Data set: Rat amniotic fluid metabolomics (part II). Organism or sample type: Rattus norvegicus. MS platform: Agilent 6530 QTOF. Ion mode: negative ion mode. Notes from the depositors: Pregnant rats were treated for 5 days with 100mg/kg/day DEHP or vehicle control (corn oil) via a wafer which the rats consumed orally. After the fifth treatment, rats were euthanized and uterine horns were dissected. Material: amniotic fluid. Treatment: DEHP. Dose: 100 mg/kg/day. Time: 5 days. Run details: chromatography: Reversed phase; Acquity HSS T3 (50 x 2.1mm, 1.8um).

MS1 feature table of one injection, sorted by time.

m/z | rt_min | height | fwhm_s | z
174.874 | 27.75 | 9.4e2 | 6 | -
293.782 | 27.75 | 8.9e2 | 48 | -
189.914 | 27.77 | 1.3e3 | 7 | -
159.948 | 27.77 | 1.2e3 | 22 | -
222.846 | 27.77 | 1.0e3 | 8 | -
256.236 | 27.77 | 1.0e3 | 19 | -
138.894 | 27.78 | 1.2e3 | 10 | -
227.201 | 27.78 | 1.2e3 | 64 | -
158.893 | 27.78 | 1.1e3 | 34 | -
246.890 | 27.78 | 1.1e3 | 8 | -
298.859 | 27.78 | 1.1e3 | 7 | -
219.838 | 27.79 | 1.2e3 | 27 | -
849.664 | 27.80 | 1.5e3 | 13 | -
269.840 | 27.80 | 1.3e3 | 40 | -
169.835 | 27.80 | 1.1e3 | 22 | -
174.881 | 27.80 | 1.1e3 | 6 | -
115.954 | 27.80 | 1.0e3 | 23 | -
203.885 | 27.81 | 1.8e3 | 71 | -
189.919 | 27.81 | 8.9e2 | 4 | -
927.679 | 27.82 | 1.7e3 | 11 | -
197.808 | 27.82 | 1.6e3 | 18 | -
850.673 | 27.82 | 1.2e3 | 9 | -
259.871 | 27.83 | 1.5e3 | 13 | -
860.694 | 27.84 | 3.6e3 | 11 | 1
173.928 | 27.84 | 3.0e3 | 80 | -
291.788 | 27.84 | 1.1e3 | 13 | -
850.664 | 27.84 | 1.0e3 | 7 | -
271.836 | 27.84 | 1.0e3 | 17 | -
165.895 | 27.85 | 1.9e3 | 15 | -
172.870 | 27.85 | 1.2e3 | 30 | -
928.686 | 27.85 | 1.1e3 | 11 | -
192.928 | 27.85 | 9.9e2 | 53 | -
851.665 | 27.85 | 9.8e2 | 12 | -
149.919 | 27.85 | 1.3e3 | 128 | -
195.812 | 27.87 | 1.3e3 | 17 | -
778.567 | 27.88 | 1.2e3 | 7 | -
190.902 | 27.90 | 1.0e3 | 24 | -
268.858 | 27.90 | 9.0e2 | 6 | -
779.569 | 27.90 | 8.6e2 | 6 | 1
114.934 | 27.91 | 1.5e3 | 75 | -
369.239 | 27.91 | 1.1e3 | 51 | -
195.849 | 27.91 | 9.8e2 | 13 | -
225.799 | 27.92 | 9.3e2 | 44 | -
278.903 | 27.94 | 9.8e2 | 5 | -
270.850 | 27.94 | 8.6e2 | 25 | -
138.894 | 27.95 | 1.1e3 | 15 | -
260.903 | 27.96 | 1.3e3 | 4 | -
287.835 | 27.96 | 1.3e3 | 7 | -
197.812 | 27.96 | 9.2e2 | 5 | -
201.885 | 27.98 | 2.7e3 | 18 | -
346.899 | 27.98 | 1.0e3 | 52 | -
207.923 | 27.99 | 1.1e3 | 25 | -
104.953 | 27.99 | 9.2e2 | 41 | -
328.889 | 28.00 | 8.6e2 | 28 | -
190.907 | 28.00 | 1.0e3 | 9 | -
184.907 | 28.00 | 8.5e2 | 7 | -
138.898 | 28.03 | 1.1e3 | 5 | -
269.841 | 28.03 | 1.1e3 | 12 | -
158.895 | 28.03 | 1.0e3 | 6 | -
260.897 | 28.04 | 1.4e3 | 4 | -
162.933 | 28.05 | 8.4e2 | 4 | -
182.901 | 28.07 | 9.0e2 | 4 | -
102.938 | 28.08 | 3.9e3 | 6 | -
184.908 | 28.08 | 1.1e3 | 13 | -
222.842 | 28.08 | 1.0e3 | 13 | -
137.892 | 28.08 | 9.3e2 | 9 | -
287.838 | 28.10 | 1.1e3 | 4 | -
174.878 | 28.10 | 9.5e2 | 9 | -
201.883 | 28.11 | 2.3e3 | 12 | -
300.900 | 28.12 | 9.8e2 | 43 | -
417.241 | 28.13 | 2.2e3 | 43 | 1
289.832 | 28.13 | 1.1e3 | 34 | -
310.930 | 28.15 | 1.7e3 | 49 | -
219.836 | 28.15 | 1.1e3 | 9 | -
269.839 | 28.15 | 9.2e2 | 12 | -
352.918 | 28.15 | 1.1e3 | 42 | -
182.899 | 28.15 | 9.4e2 | 51 | -
195.846 | 28.15 | 8.6e2 | 3 | -
268.858 | 28.15 | 8.6e2 | 4 | -
278.898 | 28.16 | 8.7e2 | 6 | -
298.860 | 28.18 | 1.2e3 | 22 | -
780.584 | 28.20 | 1.0e3 | 8 | -
215.872 | 28.20 | 8.5e2 | 5 | -
246.887 | 28.21 | 1.4e3 | 31 | -
199.852 | 28.22 | 2.0e3 | 8 | -
198.863 | 28.22 | 9.1e2 | 19 | -
137.895 | 28.22 | 8.9e2 | 35 | -
102.933 | 28.23 | 3.7e3 | 12 | -
245.891 | 28.23 | 1.1e3 | 5 | -
612.830 | 28.23 | 8.9e2 | 7 | -
446.896 | 28.23 | 8.4e2 | 12 | -
285.878 | 28.24 | 1.8e3 | 71 | -
159.946 | 28.25 | 9.8e2 | 49 | -
102.953 | 28.27 | 2.8e3 | 12 | -
190.902 | 28.28 | 1.1e3 | 6 | -
259.872 | 28.29 | 1.4e3 | 23 | -
231.869 | 28.29 | 1.3e3 | 19 | -
219.837 | 28.29 | 8.7e2 | 16 | -
201.885 | 28.30 | 2.2e3 | 14 | -
378.917 | 28.30 | 1.2e3 | 30 | -
508.873 | 28.30 | 1.0e3 | 70 | -
215.920 | 28.31 | 1.1e3 | 37 | -
102.941 | 28.32 | 3.4e3 | 6 | -
304.913 | 28.32 | 1.9e3 | 117 | -
256.235 | 28.32 | 9.2e2 | 49 | -
199.851 | 28.33 | 1.7e3 | 88 | -
190.905 | 28.33 | 1.1e3 | 6 | -
473.282 | 28.33 | 8.9e2 | 10 | -
189.914 | 28.33 | 8.9e2 | 6 | -
278.908 | 28.35 | 1.0e3 | 24 | -
245.893 | 28.35 | 1.1e3 | 24 | -
378.920 | 28.36 | 1.4e3 | 7 | -
231.872 | 28.36 | 1.2e3 | 3 | -
259.871 | 28.37 | 1.5e3 | 70 | -
104.953 | 28.38 | 9.3e2 | 11 | -
287.835 | 28.40 | 1.4e3 | 47 | -
195.848 | 28.40 | 1.0e3 | 6 | -
246.890 | 28.40 | 9.5e2 | 4 | -
203.886 | 28.41 | 1.3e3 | 6 | -
218.959 | 28.42 | 1.6e3 | 149 | -
201.882 | 28.43 | 2.3e3 | 4 | -
158.891 | 28.43 | 9.9e2 | 4 | -
190.902 | 28.44 | 1.1e3 | 43 | -
482.875 | 28.44 | 9.8e2 | 89 | -
473.279 | 28.44 | 9.5e2 | 15 | -
294.884 | 28.45 | 8.5e2 | 8 | -
352.916 | 28.46 | 1.1e3 | 11 | -
189.916 | 28.46 | 1.0e3 | 10 | -
138.894 | 28.48 | 1.6e3 | 20 | -
278.904 | 28.48 | 9.8e2 | 4 | -
260.901 | 28.50 | 1.5e3 | 77 | -
201.885 | 28.51 | 2.4e3 | 3 | -
137.893 | 28.52 | 9.5e2 | 46 | -
231.870 | 28.53 | 1.2e3 | 11 | -
102.952 | 28.56 | 2.7e3 | 14 | -
197.808 | 28.56 | 8.8e2 | 48 | -
245.891 | 28.57 | 9.5e2 | 14 | -
203.885 | 28.59 | 1.4e3 | 41 | -
219.836 | 28.60 | 9.8e2 | 15 | -
231.869 | 28.61 | 1.4e3 | 3 | -
138.897 | 28.62 | 1.1e3 | 10 | -
289.829 | 28.62 | 9.7e2 | 13 | -
414.886 | 28.64 | 1.3e3 | 7 | -
227.201 | 28.64 | 1.1e3 | 52 | -
249.844 | 28.66 | 1.5e3 | 88 | -
298.858 | 28.66 | 1.1e3 | 5 | -
245.893 | 28.66 | 1.0e3 | 9 | -
201.885 | 28.67 | 2.5e3 | 78 | -
278.905 | 28.68 | 1.1e3 | 10 | -
189.911 | 28.68 | 9.0e2 | 6 | -
184.906 | 28.69 | 9.3e2 | 6 | -
238.930 | 28.69 | 8.7e2 | 21 | -
102.939 | 28.70 | 3.8e3 | 19 | -
298.863 | 28.70 | 1.0e3 | 6 | -
231.869 | 28.71 | 1.3e3 | 8 | -
222.841 | 28.71 | 1.1e3 | 26 | -
612.832 | 28.71 | 8.6e2 | 49 | -
298.859 | 28.73 | 9.5e2 | 4 | -
207.922 | 28.74 | 1.1e3 | 43 | -
248.964 | 28.75 | 1.4e3 | 36 | -
114.933 | 28.76 | 1.5e3 | 4 | -
115.953 | 28.76 | 1.1e3 | 21 | -
182.899 | 28.77 | 9.0e2 | 18 | -
138.897 | 28.78 | 9.1e2 | 5 | -
246.885 | 28.78 | 8.6e2 | 5 | -
184.910 | 28.78 | 8.4e2 | 6 | -
248.964 | 28.80 | 1.4e3 | 19 | -
231.870 | 28.80 | 1.2e3 | 16 | -
174.878 | 28.81 | 1.0e3 | 22 | -
246.888 | 28.81 | 1.0e3 | 17 | -
201.881 | 28.82 | 2.1e3 | 4 | -
173.957 | 28.82 | 9.7e2 | 4 | -
227.202 | 28.83 | 1.1e3 | 26 | -
489.277 | 28.83 | 1.0e3 | 20 | -
219.838 | 28.83 | 9.7e2 | 31 | -
104.954 | 28.84 | 8.7e2 | 23 | -
114.934 | 28.86 | 1.4e3 | 49 | -
245.892 | 28.86 | 9.5e2 | 10 | -
346.901 | 28.86 | 9.7e2 | 18 | -
285.877 | 28.90 | 1.4e3 | 22 | -
222.840 | 28.90 | 9.3e2 | 8 | -
189.915 | 28.91 | 9.2e2 | 22 | -
195.849 | 28.91 | 9.5e2 | 12 | -
232.913 | 28.92 | 1.7e3 | 105 | -
508.873 | 28.94 | 9.8e2 | 47 | -
289.833 | 28.95 | 9.8e2 | 20 | -
102.933 | 28.96 | 3.9e3 | 14 | -
369.239 | 28.98 | 1.4e3 | 74 | -
300.900 | 28.99 | 1.0e3 | 59 | -
245.893 | 28.99 | 8.9e2 | 12 | -
182.899 | 28.99 | 8.8e2 | 30 | -
102.953 | 29.00 | 2.9e3 | 14 | -
368.888 | 29.00 | 8.5e2 | 39 | -
227.200 | 29.01 | 1.2e3 | 7 | -
174.875 | 29.01 | 9.1e2 | 9 | -
207.921 | 29.02 | 9.2e2 | 10 | -
184.909 | 29.04 | 1.0e3 | 7 | -
328.891 | 29.05 | 8.6e2 | 30 | -
180.973 | 29.08 | 1.1e3 | 30 | -
184.904 | 29.08 | 9.0e2 | 15 | -
